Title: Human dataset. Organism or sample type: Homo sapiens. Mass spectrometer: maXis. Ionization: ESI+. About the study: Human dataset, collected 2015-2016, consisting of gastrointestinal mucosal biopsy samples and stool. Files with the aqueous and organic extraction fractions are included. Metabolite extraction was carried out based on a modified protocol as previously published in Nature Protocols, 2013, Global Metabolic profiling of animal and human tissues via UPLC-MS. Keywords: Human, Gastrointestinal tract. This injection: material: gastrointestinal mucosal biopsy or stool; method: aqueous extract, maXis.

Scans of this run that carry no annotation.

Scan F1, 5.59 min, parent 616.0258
102.0644 360
124.0790 361
133.0857 999
134.0885 155
144.0773 447
146.0917 157
160.0449 202
166.0922 232
168.1057 293
175.0977 170
177.1098 543
224.1484 122
287.1453 123
303.1413 151
349.1915 141
393.2059 144
413.9862 114
438.2447 139
545.4142 114
558.0174 129
613.3231 128
614.3367 166

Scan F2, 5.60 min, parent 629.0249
102.0669 467
115.0755 74
124.0801 360
133.0860 999
134.0868 86
138.0293 158
144.0758 576
146.0923 141
168.1040 118
177.1111 466
188.1018 151
190.1190 79
199.1294 72
204.0735 98
221.1352 134
259.1055 74
265.1618 103
283.1841 75
309.1841 75
393.1831 79
437.2298 123
481.2609 73

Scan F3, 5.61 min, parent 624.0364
393.9682 33
415.9694 22
455.9829 27
475.9904 30
477.9873 59
540.0027 114
558.0135 41
622.0268 999

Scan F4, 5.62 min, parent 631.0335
102.0679 233
114.0794 96
124.0794 230
125.0872 122
131.0698 130
133.0846 999
135.0964 107
136.0933 126
144.0774 305
146.0954 231
152.0643 90
155.1011 199
164.0958 177
166.0901 215
168.1079 175
175.0996 132
177.1108 517
188.0982 188
221.1388 110
243.1226 119
309.1945 100
551.2975 96

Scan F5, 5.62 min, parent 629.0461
102.0648 669
117.0978 128
124.0798 322
133.0845 999
134.0910 154
136.0592 186
143.0659 143
144.0761 339
147.0387 212
148.0419 136
152.1501 133
155.0964 188
166.0905 237
177.1091 339
182.0536 227
201.7790 133
204.0243 173
221.1410 249
242.1489 138
297.1108 146
481.2747 129
569.3114 193

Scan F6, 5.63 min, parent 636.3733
102.0680 999
115.0702 109
124.0796 446
133.0855 981
134.1140 114
137.0622 92
144.0792 129
146.0939 344
155.0990 172
159.1003 111
166.0893 223
168.1037 192
175.0941 196
177.1113 882
178.1098 99
199.1213 117
221.1344 213
249.1366 95
265.1615 137
327.1993 126
397.7080 126
514.0369 122

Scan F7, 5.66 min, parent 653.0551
102.0664 595
116.0795 178
117.0930 179
124.0826 245
129.1039 184
131.0670 270
133.0846 999
137.0789 113
144.0754 261
146.0919 383
155.0976 491
166.0868 169
174.0533 109
175.0979 170
177.1093 611
177.7812 134
182.0528 109
199.1260 123
221.1362 200
334.3571 118
340.1428 112
381.9862 131

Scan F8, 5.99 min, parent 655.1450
102.0663 277
111.0765 125
133.0839 999
144.0720 120
146.0948 224
155.0991 123
166.0829 110
173.1004 123
174.0723 125
175.1334 109
177.1086 356
272.1573 149
312.1748 145
328.6689 107
359.2038 110
404.9566 112
407.2117 114
415.2518 109
447.8147 110
472.2675 110
473.2097 157
510.3271 117

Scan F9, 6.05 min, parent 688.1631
102.0664 389
133.0852 594
155.0984 224
175.0986 163
177.1126 284
226.1170 149
254.1549 185
283.1698 152
415.9681 154
455.9879 160
477.9875 233
478.9755 147
519.9966 203
540.0014 999
540.9973 176
582.0155 270
602.0205 917
602.1165 161
603.0171 229
622.0281 429
638.9916 170
649.9923 242

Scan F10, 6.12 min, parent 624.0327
393.9700 32
413.9750 22
455.9864 22
475.9926 28
477.9887 51
540.0052 126
558.0159 41
622.0286 999
624.0314 20

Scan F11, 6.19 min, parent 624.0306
393.9708 27
455.9851 23
475.9919 25
477.9888 39
540.0057 110
558.0138 35
622.0291 999
624.0312 20

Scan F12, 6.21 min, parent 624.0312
331.9541 20
393.9706 30
413.9742 22
455.9861 25
475.9917 28
477.9879 54
540.0047 117
558.0147 47
622.0284 999
624.0329 22

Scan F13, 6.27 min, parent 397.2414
113.9633 464
115.9593 999
133.9705 458
186.9671 212
189.0024 162
206.9686 144
212.9071 182
229.9247 137
243.9404 145
247.9326 287
248.9155 189
249.8909 147
254.9297 145
274.9349 162
290.9223 151
295.9771 176
329.9523 168
331.9507 179
334.9365 144
353.9704 162
355.9630 136
371.9701 195

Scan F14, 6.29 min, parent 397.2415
113.9641 261
115.9590 999
133.9691 324
148.9629 122
151.9815 143
157.9715 220
229.9215 234
243.9384 167
247.9302 171
247.9696 114
266.9262 109
269.9307 113
295.9843 117
298.9753 127
325.1076 118
329.9622 121
331.9549 171
350.9419 125
353.9599 162
373.9608 127
375.9552 113
393.9689 152

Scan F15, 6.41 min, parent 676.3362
102.0707 230
104.0533 615
120.0798 407
124.0816 335
129.1017 427
133.0855 628
134.0928 225
146.0935 238
147.0335 398
159.0913 234
160.0467 335
166.0893 314
177.1100 465
188.0695 509
205.0968 402
217.0973 215
245.0953 999
316.1754 207
344.1660 364
364.1504 288
413.1777 211
431.1924 211

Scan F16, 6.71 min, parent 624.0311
393.9683 27
413.9752 24
455.9860 26
475.9928 30
477.9872 51
540.0054 121
558.0148 32
622.0279 999
624.0317 22

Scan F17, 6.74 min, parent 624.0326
331.9528 20
393.9696 34
455.9857 24
475.9928 28
477.9875 48
540.0035 110
558.0130 46
622.0286 999

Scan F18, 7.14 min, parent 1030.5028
104.0530 255
120.0820 427
130.0645 221
147.1121 375
159.0908 999
233.1631 263
245.0948 726
246.0920 199
246.1801 361
261.1621 197
344.1636 476
347.2274 327
369.1422 185
413.1841 209
475.2840 474
542.2296 309
574.3574 283
667.3303 323
707.3103 237
708.3013 193
737.4159 308
820.3863 203

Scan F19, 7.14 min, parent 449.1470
98.9928 135
133.0654 482
141.0710 335
141.9622 118
160.0727 120
163.0144 197
182.9097 118
187.1194 121
230.7859 116
271.0567 116
295.1913 118
300.7893 125
331.2182 154
337.0209 827
338.0239 302
341.2412 313
342.2383 128
378.0471 135
393.0843 999
394.0819 217
411.3822 118
427.0710 120

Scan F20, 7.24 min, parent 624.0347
393.9702 37
413.9762 26
415.9699 24
455.9852 27
475.9926 31
477.9887 49
540.0048 117
558.0165 46
622.0289 999
624.0287 27

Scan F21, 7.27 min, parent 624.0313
393.9693 29
455.9864 26
475.9915 28
477.9872 48
540.0049 139
558.0135 43
622.0286 999
624.0315 25

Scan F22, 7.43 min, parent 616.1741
145.1160 33
147.1151 36
178.0656 33
192.0319 37
267.1308 38
271.2268 33
300.1552 32
311.9502 31
324.2336 36
423.2183 33
433.1721 32
497.9736 57
498.1502 74
508.0084 34
540.0065 32
555.1572 81
557.1629 394
558.0112 43
558.1585 108
587.6765 32
614.1722 74
616.1724 999

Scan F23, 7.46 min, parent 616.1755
97.0327 13
123.0806 19
129.0601 13
181.0567 14
184.1753 13
288.9322 16
342.4208 13
351.1453 16
460.8343 17
498.1523 42
499.1574 24
540.0068 18
543.1417 22
555.1667 45
556.1611 18
556.2096 15
557.1629 498
558.1643 199
559.1680 45
559.2656 16
614.1768 79
616.1744 999

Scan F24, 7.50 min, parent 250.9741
95.0865 114
113.9613 141
114.9775 92
115.9590 999
119.0846 123
123.0829 84
125.0134 114
128.0723 95
131.9767 143
132.9223 95
133.9711 215
138.0050 98
170.9811 86
180.0178 95
186.9318 96
194.9656 93
199.9626 98
204.9261 96
207.9162 95
208.0452 92
224.0862 86
249.2253 87

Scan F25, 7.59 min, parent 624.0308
331.9532 22
393.9689 37
413.9752 27
455.9855 32
475.9903 35
477.9875 61
540.0043 127
541.0079 21
558.0132 46
622.0285 999
624.0302 24

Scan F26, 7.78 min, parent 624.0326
393.9708 35
413.9761 27
415.9718 27
455.9864 29
475.9929 36
477.9898 57
540.0048 137
558.0154 42
622.0284 999
624.0318 28

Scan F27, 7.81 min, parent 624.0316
393.9682 26
413.9745 23
455.9860 26
475.9934 32
477.9885 57
540.0050 105
558.0143 38
622.0284 999
624.0313 23

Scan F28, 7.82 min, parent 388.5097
113.9683 92
115.9589 193
129.0708 92
133.9719 143
141.9594 92
149.0263 171
163.9742 95
175.0165 999
273.1158 103
275.0606 253
281.1133 117
288.1354 91
289.9806 99
292.9057 94
296.9098 91
311.9432 117
331.1284 341
332.1383 120
333.1455 95
335.7192 91
345.2379 97
358.0701 106

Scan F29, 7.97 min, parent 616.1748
162.0405 34
182.9663 35
233.1505 32
251.1434 32
286.9896 31
329.3436 32
331.9894 38
334.9526 33
341.2389 52
390.9993 33
406.8353 43
498.1498 59
540.0036 34
543.1436 31
544.1638 44
556.1733 39
557.1606 390
558.1614 140
559.1669 86
594.1519 35
614.1772 78
616.1722 999

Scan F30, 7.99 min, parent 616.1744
128.0139 33
175.0811 33
233.0232 34
367.0405 33
370.3419 34
374.7387 36
404.1177 33
406.8074 34
477.9928 68
496.1484 33
498.1550 74
543.1483 36
556.1693 57
557.1646 341
558.0164 41
558.1617 138
559.0153 43
559.1652 90
559.2148 44
614.1746 57
614.3138 36
616.1765 999

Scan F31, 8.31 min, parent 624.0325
393.9690 29
413.9743 22
455.9871 29
475.9922 30
477.9883 49
540.0045 113
558.0154 39
622.0287 999
624.0331 23

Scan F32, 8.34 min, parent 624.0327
331.9526 24
393.9702 34
413.9777 23
415.9720 22
455.9875 35
475.9920 31
477.9887 56
540.0044 134
558.0159 47
622.0283 999
624.0309 24

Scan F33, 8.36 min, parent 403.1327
113.9633 999
115.9615 355
117.9576 228
131.9771 454
133.9713 168
155.0147 143
155.9948 172
193.9240 360
211.9312 177
237.0927 182
239.1051 156
241.1264 272
241.9396 156
242.1332 185
246.9150 158
257.1240 211
259.1358 229
277.1407 158
295.1521 151
313.9372 169
323.2253 164
373.9605 218

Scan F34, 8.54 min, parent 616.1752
110.0753 129
162.1062 124
184.9586 102
194.1588 107
209.1016 129
268.9859 112
269.2207 99
270.9324 112
306.1357 107
307.1730 115
309.1515 99
337.4149 104
341.2293 99
357.0441 96
361.9700 99
365.7503 107
369.6992 104
428.3495 117
432.0022 105
557.1633 289
558.1659 295
616.1743 999

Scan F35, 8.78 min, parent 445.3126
77.0988 61
97.0641 54
113.9631 55
138.1288 71
199.1438 56
227.1736 59
227.9292 58
262.9016 56
269.0959 90
280.9601 62
282.1408 54
285.1169 61
300.1260 56
317.1467 58
329.2100 65
340.9220 55
341.2332 58
359.2410 56
363.0865 58
368.9391 55
411.3598 76
445.3134 999

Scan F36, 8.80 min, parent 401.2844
115.9595 999
117.9569 92
133.9699 388
204.9791 96
229.9243 113
243.9705 75
247.9342 149
254.9317 94
266.9457 74
267.9438 113
287.9506 72
289.9436 89
295.9796 98
296.2991 82
311.9485 105
329.9678 77
331.9476 72
354.9663 99
355.9514 80
373.9625 128
393.9666 110
401.2872 271

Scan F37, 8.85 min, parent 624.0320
393.9695 32
413.9756 20
415.9708 23
455.9859 24
475.9925 28
477.9890 46
540.0048 109
558.0150 40
622.0282 999
624.0342 22

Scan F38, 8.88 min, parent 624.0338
393.9701 37
455.9850 23
475.9902 33
477.9888 55
540.0056 114
558.0165 40
622.0292 999
624.0315 27

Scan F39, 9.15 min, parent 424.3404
109.1015 173
113.0031 253
123.1204 133
135.1177 122
144.1028 179
153.0199 129
161.1712 118
163.1430 129
165.1286 173
169.0275 277
184.0757 129
189.0323 128
286.3332 150
305.1454 124
306.1601 133
322.1219 124
325.1417 148
329.9931 128
330.1159 120
358.2034 126
365.1614 126
424.3419 999

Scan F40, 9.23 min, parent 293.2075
96.9427 118
104.1064 120
114.9690 116
115.9589 999
116.9683 144
133.1080 114
134.9790 135
139.9570 138
139.9782 112
147.1272 122
156.8922 116
162.9170 112
173.8697 185
179.1462 118
190.9215 116
193.0125 112
210.0171 129
214.0340 138
226.8380 114
235.1670 137
269.1358 123
274.8398 114

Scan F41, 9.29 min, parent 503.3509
137.1005 80
176.9904 79
244.8640 77
307.0338 112
317.0512 94
318.8162 79
364.3717 93
366.2562 102
367.0631 87
369.0766 98
381.0639 78
381.2153 80
397.1170 119
404.3652 83
422.1538 83
424.7739 78
435.1341 103
440.1486 107
444.8629 89
458.1545 118
470.5718 78
503.3550 999

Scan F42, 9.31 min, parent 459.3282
134.9768 47
167.0378 51
172.1163 50
190.0018 53
191.1818 57
204.0308 48
233.1079 52
247.9699 51
269.0446 50
283.0774 54
285.0692 130
303.0771 132
321.0873 53
335.1721 74
339.2065 88
347.1009 49
360.2853 57
366.9868 50
385.1568 50
393.9526 54
420.1653 61
459.3292 999

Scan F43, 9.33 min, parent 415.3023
103.0706 57
125.9754 56
131.9274 75
138.9852 59
143.1093 60
147.1160 93
159.1246 61
175.1450 86
182.0827 74
235.1732 64
246.8556 59
253.0717 69
254.8932 66
298.8723 58
301.1757 57
305.8819 57
337.1961 67
339.2248 61
357.1490 61
395.2359 57
413.0006 65
415.3019 999

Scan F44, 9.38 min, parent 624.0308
331.9536 25
393.9708 34
413.9748 23
455.9856 33
475.9914 31
477.9880 58
540.0042 135
558.0158 51
622.0283 999
624.0292 24

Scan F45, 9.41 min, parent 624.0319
331.9545 21
393.9687 35
413.9766 29
415.9726 21
455.9858 27
475.9908 30
477.9879 55
540.0040 119
541.0068 24
558.0153 44
622.0289 999
624.0313 24

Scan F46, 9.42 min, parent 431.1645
97.9695 134
111.9654 251
113.9639 999
114.9620 122
131.9729 162
149.1303 128
153.0002 134
187.0351 165
191.9218 158
193.9215 340
211.9294 123
233.1011 167
265.1221 169
267.1483 164
269.1584 421
285.1493 325
287.1715 278
288.1727 156
303.0603 161
305.1798 189
357.1538 165
413.3743 165

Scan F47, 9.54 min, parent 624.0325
331.9526 22
393.9680 43
413.9756 23
415.9716 23
455.9866 26
475.9937 29
477.9890 58
540.0038 118
558.0126 41
622.0288 999
624.0323 27

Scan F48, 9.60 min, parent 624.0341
331.9525 22
393.9700 54
413.9753 27
415.9721 28
455.9859 28
475.9923 35
477.9887 67
540.0058 146
558.0157 56
622.0285 999
624.0325 30

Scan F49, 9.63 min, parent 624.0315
393.9695 34
413.9762 23
415.9719 21
455.9867 32
475.9928 39
477.9896 58
540.0055 121
541.0058 25
558.0142 52
622.0288 999
624.0319 25

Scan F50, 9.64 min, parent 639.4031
168.0025 125
184.0705 326
188.1022 129
195.9410 120
214.0456 130
312.1609 141
327.2319 464
328.2340 160
331.2181 141
335.1228 163
335.1694 165
337.1716 161
378.1938 125
430.0378 121
436.8287 130
452.1790 207
490.2325 136
506.9741 136
525.1484 129
541.1107 123
595.3594 163
639.3989 999

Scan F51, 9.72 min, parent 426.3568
112.9932 126
133.1026 150
135.1153 147
144.1028 272
149.0208 388
163.1444 125
177.9749 178
181.9713 113
191.9548 125
193.9684 138
221.9613 113
227.0146 111
238.9229 119
248.2471 114
256.9374 173
265.2508 154
266.9584 107
269.1687 111
283.1889 136
324.3249 245
367.2864 138
426.3573 999

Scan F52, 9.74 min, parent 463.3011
138.9805 51
142.9809 53
146.9007 52
163.1531 49
220.9905 47
234.1287 49
258.9746 50
267.9664 54
285.0653 115
303.0795 78
304.0887 59
305.1140 75
315.0932 49
335.1703 61
337.1617 76
339.1977 65
353.1805 54
355.1910 55
357.2083 50
362.1439 51
416.2708 54
463.3011 999

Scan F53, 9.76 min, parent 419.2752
142.0579 106
149.0250 136
152.8994 72
155.0626 86
222.9675 87
248.9478 90
250.9668 65
253.9799 87
271.0890 66
292.0355 104
299.0565 84
303.0800 76
321.0826 95
335.1678 111
339.2397 107
340.2148 97
355.1854 127
356.1995 70
357.2084 74
375.2171 127
393.2290 75
419.2744 999

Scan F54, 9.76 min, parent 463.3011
141.9654 64
163.1150 57
168.0875 61
179.0510 57
199.0950 64
228.0341 60
229.0558 60
256.0782 73
267.1600 85
285.0736 83
293.8215 60
303.0815 165
304.0759 73
318.7947 59
331.1511 62
337.1581 78
337.1883 91
372.3563 73
397.1150 63
398.1059 76
445.2862 64
463.3013 999

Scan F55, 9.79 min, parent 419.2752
142.0618 53
155.0070 76
155.0692 74
180.9231 53
185.0262 53
220.9373 56
222.9701 55
231.0925 64
243.0477 57
243.9689 54
248.0531 66
253.0739 68
266.9597 112
293.1358 101
303.0780 80
335.1838 85
339.2051 140
340.2101 64
353.1686 104
356.1979 75
357.2095 126
419.2751 999

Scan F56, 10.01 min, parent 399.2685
113.9633 158
115.9596 999
116.9618 136
117.9572 129
133.9702 350
186.9619 108
229.9179 115
245.9373 104
247.9319 300
272.9351 99
286.9760 115
288.9327 110
289.9415 126
309.9500 155
311.9494 163
316.9815 103
331.9499 169
332.9359 178
353.9548 148
373.9631 105
393.9706 105
399.2700 108

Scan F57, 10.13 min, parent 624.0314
331.9530 21
393.9710 34
413.9774 23
415.9706 20
455.9852 30
475.9923 24
477.9882 52
540.0038 114
541.0073 22
558.0146 43
622.0285 999
624.0321 25

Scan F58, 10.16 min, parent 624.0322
393.9699 34
413.9764 22
455.9869 31
475.9929 35
477.9888 53
540.0052 128
558.0167 44
622.0294 999
624.0323 21

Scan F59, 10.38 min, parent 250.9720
87.9734 90
113.9643 86
114.9627 65
115.9595 999
116.9596 106
133.9697 394
135.1130 73
136.0434 71
146.9801 66
150.9809 70
151.9839 93
153.0020 76
154.9140 119
158.9307 73
171.0122 104
184.9303 90
190.9316 68
195.9020 74
203.0551 78
211.9699 74
221.1056 73
243.9408 69

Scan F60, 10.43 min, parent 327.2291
47.9758 130
97.9651 108
103.0221 106
107.0824 110
137.1284 111
190.8723 159
195.1156 106
200.8657 111
208.8796 133
226.0541 104
234.8593 115
246.8574 111
247.1226 115
263.9100 173
267.0822 145
267.2349 106
274.0529 115
275.1861 116
281.9205 127
304.1843 108
309.8824 110
327.2293 999

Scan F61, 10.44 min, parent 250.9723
97.9690 134
107.0475 123
113.9652 138
115.9585 999
116.9549 126
118.9979 171
119.9983 146
128.9331 128
132.9408 143
133.9677 359
139.0344 126
145.0688 113
149.0382 111
155.0242 133
157.9622 115
165.1268 123
172.9283 111
173.9492 116
175.1494 123
202.9342 212
243.8727 186
248.9682 129

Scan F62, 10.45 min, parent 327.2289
109.0662 162
132.9751 207
147.1152 265
153.9458 165
156.8648 184
163.1150 150
167.0840 160
172.8631 265
187.9714 181
188.8800 153
190.8735 167
194.9435 165
200.9899 153
201.1872 165
202.8711 236
208.8803 362
256.2627 157
280.1211 169
282.2743 167
284.2046 155
325.2159 289
327.2280 999

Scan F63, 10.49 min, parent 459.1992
113.9640 999
115.9614 177
115.9750 264
193.9207 237
208.9750 177
261.1311 259
285.0681 190
295.1634 199
297.1863 523
298.1877 199
303.0801 414
311.1617 219
313.1764 252
314.1785 239
315.1948 370
333.2116 255
335.1717 374
337.1893 221
355.1879 261
377.1412 190
379.1120 168
457.3154 244
